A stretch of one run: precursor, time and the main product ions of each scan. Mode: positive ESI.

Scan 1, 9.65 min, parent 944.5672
146.982 12
158.963 36
216.924 5
226.869 5
226.952 100
227.953 5
270.972 4
294.923 7
294.949 4
421.236 4
464.901 3
623.485 3
623.511 4
625.433 4
625.491 4
625.539 4
672.628 12
673.622 7
747.512 3
749.506 6
750.485 4
806.435 3
806.578 11
807.578 4
808.465 4
808.575 15
809.499 4
809.583 3

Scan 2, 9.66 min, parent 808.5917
146.982 99
147.983 6
184.071 44
185.077 5
216.928 6
218.920 5
226.948 13
263.239 6
270.965 6
601.500 5
603.527 15
604.539 7
623.506 13
624.498 5
625.516 37
626.518 12
672.528 10
672.627 100
673.476 6
673.631 56
674.589 6
747.445 5
747.501 8
749.505 17
750.461 6
750.517 7
806.566 12
808.595 18

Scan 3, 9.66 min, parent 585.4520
135.002 9
158.959 7
179.011 3
186.238 4
200.949 3
216.925 5
218.146 3
221.023 3
226.948 5
244.976 5
321.147 4
322.154 3
529.380 13
530.387 5
585.447 100

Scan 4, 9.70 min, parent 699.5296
105.066 2
135.003 5
158.963 7
184.075 7
200.954 4
216.913 3
226.913 3
226.948 23
270.976 3
331.186 100
332.138 4
332.189 22
333.160 2
362.922 2
421.234 3
494.284 6
495.280 3
561.500 2
574.515 3
699.531 37

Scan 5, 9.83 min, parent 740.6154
98.986 4
109.101 3
184.048 3
184.072 8
200.952 12
204.981 4
216.903 6
216.929 11
218.913 3
226.916 5
226.953 12
247.088 3
270.010 4
270.972 10
306.210 4
336.925 4
352.887 3
421.228 4
460.271 6
462.304 4
672.626 100
673.626 47
674.591 9
674.631 17
676.642 4
685.424 4
737.554 3

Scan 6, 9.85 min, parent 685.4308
685.154 1
685.431 100

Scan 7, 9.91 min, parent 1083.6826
158.962 3
216.921 5
226.952 11
270.977 2
294.937 2
321.146 5
362.927 3
421.229 100
422.233 17
423.230 3
808.568 5
809.593 2

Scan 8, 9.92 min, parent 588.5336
135.004 100
158.966 95
188.973 48
200.944 79
216.923 89
226.958 52
241.072 50
315.190 50
573.793 52

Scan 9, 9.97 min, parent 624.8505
135.004 3
158.964 10
200.941 2
216.876 3
216.924 26
218.912 5
226.950 30
227.953 2
229.091 3
270.980 2
284.934 2
294.937 2
297.279 3
362.931 2
420.896 2
421.183 2
421.218 7
421.240 9
510.250 4
539.979 3
540.020 6
541.004 3
558.009 4
621.484 2
621.791 3
622.030 100
622.487 2
623.038 18

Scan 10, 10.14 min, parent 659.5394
135.001 10
158.965 5
216.923 9
226.952 10
252.961 5
288.269 4
291.191 100
292.194 15
293.199 12
454.957 4
657.586 6
659.536 34

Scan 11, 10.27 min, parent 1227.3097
158.967 6
226.951 22
227.040 4
239.091 4
270.978 5
294.934 4
299.066 5
302.980 4
357.070 7
358.071 4
362.905 6
362.938 5
372.101 4
373.093 11
420.893 6
422.216 5
430.085 7
430.920 10
446.114 5
541.057 4
546.839 4
556.842 6
634.884 4
752.522 5
808.573 5
1225.004 4
1225.313 53
1227.293 100

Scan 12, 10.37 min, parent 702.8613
132.990 3
134.994 3
158.934 3
158.963 24
184.075 25
216.922 4
226.951 100
227.958 4
260.952 2
291.188 3
294.030 3
294.928 7
331.187 3
332.173 3
333.198 3
362.927 7
366.104 4
376.318 3
390.245 3
421.223 4
422.219 3
430.934 4
700.643 3

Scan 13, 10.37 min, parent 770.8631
135.011 3
139.145 3
146.979 5
158.940 7
158.963 20
165.148 3
184.075 57
184.117 3
200.945 7
218.923 4
226.950 100
227.942 6
270.991 4
294.923 6
294.948 6
315.002 3
362.925 15
430.899 4
430.924 6
494.280 4
495.286 3
585.480 5
647.545 3
768.559 3

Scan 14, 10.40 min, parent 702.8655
135.007 6
154.989 3
158.964 33
159.964 4
184.025 4
184.070 16
223.093 4
226.889 8
226.951 100
227.105 3
227.957 8
228.960 4
294.945 14
309.269 4
321.109 4
335.230 3
336.216 4
362.923 11
365.116 5
510.976 3
636.571 3

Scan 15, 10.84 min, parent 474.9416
135.002 100
162.058 7
171.101 6
181.020 6
184.986 6
200.937 6
272.162 6
397.280 10
472.288 33
473.292 12
473.340 9

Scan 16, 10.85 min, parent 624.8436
135.009 4
149.018 3
158.967 6
167.011 2
216.922 13
218.920 4
226.917 4
226.952 21
264.250 2
270.980 2
283.277 3
284.273 2
284.999 3
352.911 3
421.163 3
421.226 12
422.246 3
475.984 3
477.987 4
510.155 2
510.278 5
539.974 5
540.009 4
541.023 3
621.877 5
622.028 100
623.018 12
623.219 2

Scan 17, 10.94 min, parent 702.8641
158.963 18
184.063 4
226.951 100
227.956 6
228.951 4
294.930 2
331.160 2
362.918 10
365.118 2
430.925 2

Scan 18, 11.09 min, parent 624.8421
135.001 4
158.965 5
216.920 10
217.076 2
218.921 4
226.949 19
268.300 8
269.292 3
282.002 4
285.005 3
286.324 2
287.958 3
321.139 3
354.371 3
393.966 4
421.226 17
422.239 4
477.966 3
492.220 2
511.278 2
539.986 6
540.017 7
541.009 3
604.583 2
621.855 4
621.923 10
622.026 100
623.027 17

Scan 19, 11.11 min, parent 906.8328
134.014 4
134.998 4
146.984 9
158.962 9
200.944 5
226.904 7
226.955 100
227.949 5
294.932 15
352.026 4
362.935 40
406.954 5
430.859 7
430.913 29
431.912 7
498.898 12
652.492 4
703.032 4

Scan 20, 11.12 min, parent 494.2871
119.006 6
158.962 6
176.067 6
275.056 15
424.203 6
427.041 6
492.270 8
494.283 100

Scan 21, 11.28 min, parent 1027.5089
158.927 3
158.965 20
162.038 2
176.071 2
226.887 3
226.952 100
227.961 3
294.939 10
362.894 2
362.923 6
363.943 2
410.938 3

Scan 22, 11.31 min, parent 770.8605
158.938 3
158.963 18
161.024 2
161.129 4
162.048 3
184.073 25
226.950 100
227.971 2
294.944 13
362.922 14
421.232 4
430.837 3
430.911 9
563.509 2

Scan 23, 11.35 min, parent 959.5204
135.011 3
158.964 28
159.944 2
176.064 2
200.950 3
226.951 100
227.960 3
228.956 3
251.142 2
270.980 3
294.896 3
294.936 16
316.230 2
362.935 3
379.894 2
382.995 2
408.138 2
448.018 2
639.493 2
822.533 3
824.579 3

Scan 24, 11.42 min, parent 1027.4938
146.978 3
158.960 15
204.261 3
208.966 3
217.071 2
226.785 3
226.950 100
227.933 3
227.954 4
228.953 3
237.076 5
270.972 9
294.945 13
295.943 3
321.139 3
344.952 3
362.926 7
421.227 3
430.901 6
474.932 3
591.046 3
693.441 3
752.522 3
774.282 3
785.433 3

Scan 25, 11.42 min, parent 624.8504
134.998 5
158.963 5
174.954 3
214.990 4
216.923 8
226.920 4
226.949 19
265.108 4
283.260 3
286.027 3
338.977 4
355.009 3
362.930 4
413.959 4
421.231 19
422.229 5
422.871 4
539.997 7
581.962 3
621.835 6
621.891 12
622.026 100
622.424 3
622.964 7
623.031 26

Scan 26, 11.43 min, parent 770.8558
135.004 3
146.982 4
158.963 20
162.046 3
184.071 23
185.076 4
226.950 100
227.959 2
270.982 4
294.935 8
362.876 4
362.926 11
363.914 2
373.247 3
430.902 6
494.280 2
700.661 3
702.632 2
703.621 2

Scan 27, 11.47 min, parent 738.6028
135.001 9
158.962 15
184.069 12
226.950 20
270.993 6
322.144 6
398.044 5
421.172 5
421.229 12
670.057 5
670.323 5
670.434 5
670.611 100
671.514 9
671.621 42
672.621 20
736.563 4

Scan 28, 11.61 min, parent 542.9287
132.972 5
134.018 8
135.002 100
158.965 15
174.990 8
200.951 22
270.980 12

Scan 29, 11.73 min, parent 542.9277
132.992 9
134.959 5
135.002 100
200.957 11
202.995 10
205.992 5
226.952 6
270.964 13
336.983 5
337.056 5
495.833 5

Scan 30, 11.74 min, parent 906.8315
135.008 5
158.962 6
167.055 6
167.076 4
225.044 6
226.951 100
227.957 11
239.085 8
284.976 4
294.937 10
298.022 4
299.037 3
299.062 5
329.235 4
355.073 15
356.054 5
357.062 6
359.015 8
362.858 4
362.920 26
363.920 4
364.931 4
429.080 8
430.917 29
431.922 4
489.064 3
498.902 8
566.888 4

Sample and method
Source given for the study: animalia
MS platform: maXis
Preparation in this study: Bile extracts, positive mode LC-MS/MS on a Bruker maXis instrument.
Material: bile
Method: positive mode LC-MS/MS, maXis
Dataset: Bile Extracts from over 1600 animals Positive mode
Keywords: Bile Acids, Animals, Bile Salts
